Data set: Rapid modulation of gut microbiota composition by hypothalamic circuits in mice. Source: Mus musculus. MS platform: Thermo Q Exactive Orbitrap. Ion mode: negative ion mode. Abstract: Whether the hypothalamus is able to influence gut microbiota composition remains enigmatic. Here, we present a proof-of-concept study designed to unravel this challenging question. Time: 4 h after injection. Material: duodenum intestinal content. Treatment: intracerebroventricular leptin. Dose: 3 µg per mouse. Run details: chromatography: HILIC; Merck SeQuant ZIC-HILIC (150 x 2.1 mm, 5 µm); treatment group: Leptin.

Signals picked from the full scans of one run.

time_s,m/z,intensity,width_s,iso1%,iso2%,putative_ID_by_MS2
459,145.0153,8.4e5,46,-,-,
462,91.0043,1.5e8,16,2,-,
462,476.2779,3.7e6,10,26,-,LPE 18:2; C23H44NO7P [M-H]-
462,132.8690,1.8e6,29,-,-,
462,229.9975,1.2e6,72,17,-,
462,142.9996,9.8e5,62,-,-,
462,134.8664,9.7e5,33,-,-,
462,229.1559,9.3e5,13,15,-,
462,191.0204,9.1e5,46,7,-,
466,599.3199,1.1e6,10,-,-,
466,367.0520,9.7e5,16,-,-,
469,175.0257,4.4e8,13,7,1,
469,351.0572,5.1e7,13,-,-,C12H15O12-
469,480.3092,1.5e7,13,23,-,
469,238.0207,1.3e7,16,6,2,
469,211.0020,3.8e6,23,8,36,
469,309.0462,3.1e6,16,10,-,
469,478.2937,3.1e6,13,26,-,LPE 18:1; C23H46NO7P [M-H]-
469,115.0049,2.9e6,16,4,-,
469,289.0174,2.2e6,16,10,-,
469,61.9879,1.6e6,13,-,-,
469,302.9678,9.3e5,13,-,-,
469,174.0177,7.7e5,13,-,-,
472,452.2779,8.5e6,13,24,-,LPE 16:0; C21H44NO7P [M-H]-
472,219.0149,1.4e6,26,8,-,
472,628.3122,8.9e5,13,-,-,
479,288.6192,6.7e6,13,29,-,
479,61.9883,4.1e6,16,-,-,
479,578.2463,1.8e6,13,-,-,
479,128.0365,1.0e6,30,-,-,
479,204.0306,9.9e5,13,-,-,
479,231.9318,9.1e5,16,-,-,
479,195.0516,9.0e5,53,-,-,
479,80.9752,8.0e5,62,-,-,
482,301.0234,3.4e6,10,-,-,
482,155.0110,7.6e5,10,-,-,
485,91.0043,1.4e8,14,-,-,
485,124.9926,1.0e7,14,-,-,
485,80.9655,4.9e6,14,-,-,
489,826.5620,3.5e6,10,49,30,
489,382.1005,2.3e6,13,16,-,C14H16N5O8-
489,854.5949,1.3e6,13,50,14,
495,300.1927,2.8e6,13,15,-,
499,802.5624,3.9e6,16,51,21,PC 34:2; C42H80NO8P [M+HCOO]-
499,830.5927,1.6e6,16,52,17,PC 36:2; C44H84NO8P [M+HCOO]-
502,164.0726,6.2e6,10,10,-,
502,344.2193,1.3e6,13,19,-,
502,174.0997,8.0e5,10,-,-,
505,295.6090,2.2e6,16,32,-,
508,91.0044,1.4e8,32,-,-,
508,194.1041,4.1e7,13,8,1,
508,157.0377,1.4e7,9,-,-,
511,330.2034,1.1e6,26,18,-,
511,266.0878,7.9e5,13,-,-,
515,130.0886,3.5e6,13,7,-,
515,371.2301,2.8e6,13,14,-,
515,286.1770,2.5e6,13,-,-,
515,105.0204,1.9e6,13,2,-,
515,357.2144,1.2e6,13,16,-,
515,427.2562,1.1e6,13,21,-,
515,128.0366,1.0e6,32,-,-,
515,227.1406,1.0e6,16,-,-,
515,318.1493,9.8e5,13,-,-,
515,261.1241,8.8e5,13,20,-,
515,456.2827,8.6e5,13,-,-,
515,429.2355,8.2e5,10,-,-,
515,140.9873,7.6e5,19,-,-,
518,61.9882,4.0e6,13,-,-,
518,364.1878,1.7e6,13,-,-,
518,254.0153,7.9e5,10,-,-,
521,91.0043,1.5e8,33,-,-,
521,201.1252,3.3e6,13,11,-,
521,288.6193,1.4e6,13,28,-,
521,294.6013,8.8e5,13,-,-,
521,468.2826,8.1e5,13,24,-,
524,437.2171,1.6e6,20,17,28,
524,401.2407,1.5e6,13,20,-,
524,235.0726,1.1e6,10,-,-,
524,387.2249,9.4e5,13,16,-,
528,167.0220,3.3e7,13,-,-,
528,747.5667,5.7e6,13,46,12,
528,366.1803,8.0e5,16,12,31,
531,80.9753,9.2e6,10,-,-,
531,737.5380,1.3e6,13,45,36,
531,588.3306,1.2e6,10,34,-,
531,755.4333,1.0e6,13,-,-,
531,132.8691,9.0e5,23,-,-,
531,612.3322,8.5e5,10,-,-,
534,256.0594,2.2e7,10,9,31,
534,217.0488,7.3e6,13,-,-,
534,414.2358,7.2e6,13,-,-,C18H32N5O6-
534,175.0257,5.0e6,16,7,-,C6H7O6-
534,450.2122,4.0e6,13,19,-,C18H33ClN5O6-
534,164.8371,3.9e6,13,-,-,
534,226.9968,3.8e6,62,6,-,
534,219.0459,2.2e6,13,-,-,
534,357.0891,1.8e6,23,12,-,
534,93.0087,1.3e6,26,-,-,
534,578.3019,1.3e6,13,-,-,
534,235.1090,9.6e5,13,-,-,
538,554.3026,8.0e6,10,29,26,
538,564.3313,5.6e6,10,27,-,LPC 18:2; C26H50NO7P [M+HCOO]-
538,566.3469,1.0e6,16,27,-,
538,415.2199,8.9e5,13,17,-,
538,344.1829,8.8e5,16,-,-,
538,423.2015,8.6e5,13,-,-,
541,296.6171,6.0e7,13,30,-,
541,594.2411,1.1e7,13,29,8,
541,82.9723,1.0e7,20,-,-,
541,558.3339,6.8e6,13,30,31,
541,568.3623,4.2e6,13,30,-,LPC 18:0; C26H54NO7P [M+HCOO]-
541,297.6149,3.7e6,10,31,-,
541,556.3183,1.2e6,16,29,-,
544,540.3298,1.5e7,10,27,5,LPC 16:0; C24H50NO7P [M+HCOO]-
544,231.1352,1.1e6,13,-,-,
547,530.3016,2.4e7,10,26,32,
547,61.9882,1.9e6,13,-,-,
547,528.2854,1.1e6,13,-,-,
551,80.9752,5.1e7,23,1,39,
551,217.0487,1.1e7,13,6,34,
551,245.0433,5.0e6,29,7,31,
551,70.9461,3.5e6,13,-,-,
551,208.9351,3.4e6,10,-,-,
551,142.9739,2.8e6,10,-,-,
551,140.9770,2.6e6,10,-,-,
551,72.9432,2.5e6,13,-,-,
551,195.9767,2.4e6,10,-,-,
551,218.9657,2.1e6,33,-,-,
551,87.9731,2.0e6,10,-,-,
551,193.9797,1.7e6,10,-,-,
551,148.0449,1.5e6,13,-,-,
551,89.9703,1.4e6,10,-,-,
551,210.9321,1.4e6,10,-,-,
551,348.1601,1.2e6,10,-,-,
551,197.9738,1.0e6,10,-,-,
551,173.0100,9.3e5,106,-,-,
551,384.1365,8.9e5,10,-,-,
551,144.9710,8.8e5,10,-,-,
551,265.1190,7.9e5,16,-,-,
557,215.0335,6.3e7,13,6,33,
557,160.8432,3.6e7,26,-,-,
557,162.8402,3.3e7,26,2,32,
557,197.8086,1.2e7,16,2,46,
557,195.8116,8.9e6,16,2,-,
557,225.0620,7.4e6,10,8,-,
557,179.0571,4.7e6,10,4,-,
557,61.9882,4.0e6,10,-,-,
557,166.8341,1.1e6,26,-,-,
557,201.8027,1.1e6,16,-,-,
557,161.8435,7.7e5,26,-,-,
560,257.8191,4.8e6,23,-,-,
560,255.8220,4.7e6,23,-,-,
560,192.9931,3.6e6,13,-,-,
560,158.8477,2.0e6,26,-,-,
560,117.0206,1.7e6,39,-,-,
560,259.8158,1.6e6,23,-,-,
560,242.0519,1.4e6,13,-,-,
560,132.8690,1.1e6,32,-,-,
560,128.0365,1.1e6,29,-,-,
564,316.1878,2.0e6,13,14,-,
564,352.1645,1.4e6,13,16,29,
564,259.1296,1.1e6,19,16,-,
567,187.1095,2.5e6,16,9,-,
567,187.8618,1.9e6,19,3,60,
567,432.1920,8.6e5,10,-,-,
570,373.2093,2.2e6,13,-,-,C16H29N4O6-
570,221.0935,1.8e6,13,-,-,
570,411.1473,1.0e6,13,-,-,
570,409.1860,9.3e5,13,19,28,
570,375.1709,8.2e5,13,-,-,
573,140.9872,9.3e5,26,-,-,
576,91.0043,1.7e8,13,2,-,
576,133.0155,4.2e7,83,3,1,
576,61.9882,7.0e6,23,-,-,
576,208.9352,1.4e6,13,-,-,
576,126.9372,1.3e6,89,3,67,
576,237.0375,9.9e5,10,-,-,
576,293.1140,8.3e5,13,-,-,
580,305.0180,2.4e6,10,-,-,
580,116.0729,8.8e5,13,-,-,
580,231.1352,8.8e5,19,12,-,
583,343.1988,3.2e6,13,13,-,
583,379.1754,2.7e6,13,13,31,
583,128.0366,1.2e6,35,-,-,
583,258.1456,1.0e6,13,-,-,
583,244.1302,9.5e5,16,-,-,
583,334.1441,9.3e5,13,-,-,
586,217.1197,2.6e6,16,10,-,
586,251.1037,1.4e6,13,12,-,
589,257.8190,3.9e6,13,-,-,
589,197.8085,3.8e6,13,-,-,
589,255.8220,3.8e6,16,-,-,
589,195.8115,2.9e6,13,-,-,
589,199.8056,1.7e6,25,-,-,
593,215.0334,1.4e7,13,6,30,
593,225.0621,1.1e7,13,7,-,
593,179.0570,6.8e6,13,7,-,
593,61.9883,6.0e6,41,-,-,
593,124.0086,4.4e6,10,-,-,
593,242.0519,3.3e6,13,4,-,
